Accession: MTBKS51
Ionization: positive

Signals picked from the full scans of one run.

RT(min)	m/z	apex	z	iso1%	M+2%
2.53	342.000	7.4e1	-	-	-
2.53	312.075	4.7e1	-	-	-
2.53	343.010	4.1e1	-	-	-
2.54	380.998	1.3e2	-	-	-
2.54	118.031	1.3e2	-	-	-
2.54	461.962	1.2e2	1	27	-
2.54	166.034	1.2e2	-	-	-
2.54	460.954	6.6e1	-	-	-
2.55	148.024	9.8e1	-	-	-
2.55	431.998	9.0e1	-	-	-
2.55	320.127	3.8e1	-	-	-
2.56	121.084	1.4e2	-	-	-
2.56	131.048	8.7e1	-	-	-
2.56	178.049	8.0e1	-	-	-
2.57	149.059	6.5e1	-	-	-
2.57	103.053	5.0e1	-	-	-
2.58	236.129	6.7e1	-	-	-
2.58	369.126	5.7e1	-	-	-
2.58	456.178	5.3e1	-	-	-
2.58	320.133	5.3e1	-	-	-
2.59	394.200	6.4e1	-	-	-
2.60	358.089	1.1e2	-	-	-
2.60	327.987	5.3e1	-	-	-
2.60	344.084	5.1e1	-	-	-
2.60	186.956	4.7e1	-	-	-
2.61	358.086	1.2e2	-	-	-
2.61	130.966	8.4e1	-	-	-
2.64	686.078	1.0e2	-	-	-
2.64	657.119	6.1e1	-	-	-
2.64	112.076	4.7e1	-	-	-
2.65	371.001	1.6e2	-	-	-
2.65	137.022	1.1e2	-	-	-
2.65	687.080	1.1e2	-	-	-
2.65	1002.157	9.6e1	-	-	-
2.65	252.073	6.7e1	-	-	-
2.65	412.025	6.4e1	-	-	-
2.65	341.040	5.6e1	-	-	-
2.66	561.099	7.6e1	-	-	-
2.66	227.101	4.3e1	-	-	-
2.66	127.039	3.7e1	-	-	-
2.71	186.954	4.6e1	-	-	-
2.73	209.117	5.9e1	-	-	-
2.74	282.978	7.1e1	-	-	-
2.74	228.048	5.9e1	-	-	-
2.75	182.043	4.7e1	-	-	-
2.75	387.179	3.7e1	-	-	-
2.76	206.043	6.8e1	-	-	-
2.77	279.133	4.8e1	-	-	-
2.79	341.130	6.2e1	-	-	-
2.82	375.029	7.3e1	-	-	-
2.82	439.214	4.7e1	-	-	-
2.82	314.007	4.0e1	-	-	-
2.82	278.123	3.7e1	-	-	-
2.82	188.109	1.4e2	-	-	-
2.82	534.026	8.4e1	-	-	-
2.82	225.074	5.9e1	-	-	-
2.83	174.968	6.3e1	-	-	-
2.85	199.059	5.9e1	-	-	-
2.87	332.128	4.3e1	-	-	-
2.93	113.963	1.3e2	-	-	-
2.93	111.019	4.1e1	-	-	-
2.94	746.234	3.8e1	-	-	-
2.98	244.971	4.2e1	-	-	-
2.99	285.990	4.4e1	-	-	-
3.02	239.145	1.1e2	-	-	-
3.02	102.013	3.9e1	-	-	-
3.03	186.957	6.1e1	-	-	-
3.03	130.008	4.8e1	-	-	-
3.06	158.960	1.5e2	1	11	-
3.06	298.095	1.5e2	-	-	-
3.07	158.002	1.1e2	-	-	-
3.10	268.102	1.4e2	1	16	7
3.10	430.153	3.8e1	-	-	-
3.11	191.110	4.8e1	-	-	-
3.13	392.145	1.4e2	-	-	-
3.14	229.153	4.3e1	-	-	-
3.15	334.030	1.3e2	-	-	-
3.15	363.101	7.8e1	-	-	-
3.15	117.090	7.8e1	-	-	-
3.15	349.106	5.8e1	-	-	-
3.15	347.126	4.9e1	-	-	-
3.15	163.096	4.4e1	-	-	-
3.15	541.153	4.0e1	-	-	-
3.15	456.142	3.8e1	-	-	-
3.15	342.174	5.1e1	-	-	-
3.17	128.950	6.9e1	-	-	-
3.17	330.210	4.6e1	-	-	-
3.20	607.176	6.5e1	-	-	-
3.21	193.047	6.1e1	-	-	-
3.21	281.098	4.5e1	-	-	-
3.22	139.035	3.7e1	-	-	-
3.23	173.024	8.1e1	-	-	-
3.24	189.073	1.6e2	-	-	-
3.24	206.101	8.3e1	-	-	-
3.24	209.091	4.1e1	-	-	-
3.25	146.059	5.1e1	-	-	-
3.26	635.236	1.4e2	-	-	-
3.26	195.064	8.3e1	-	-	-
3.26	177.054	7.3e1	-	-	-
3.26	405.099	5.1e1	-	-	-
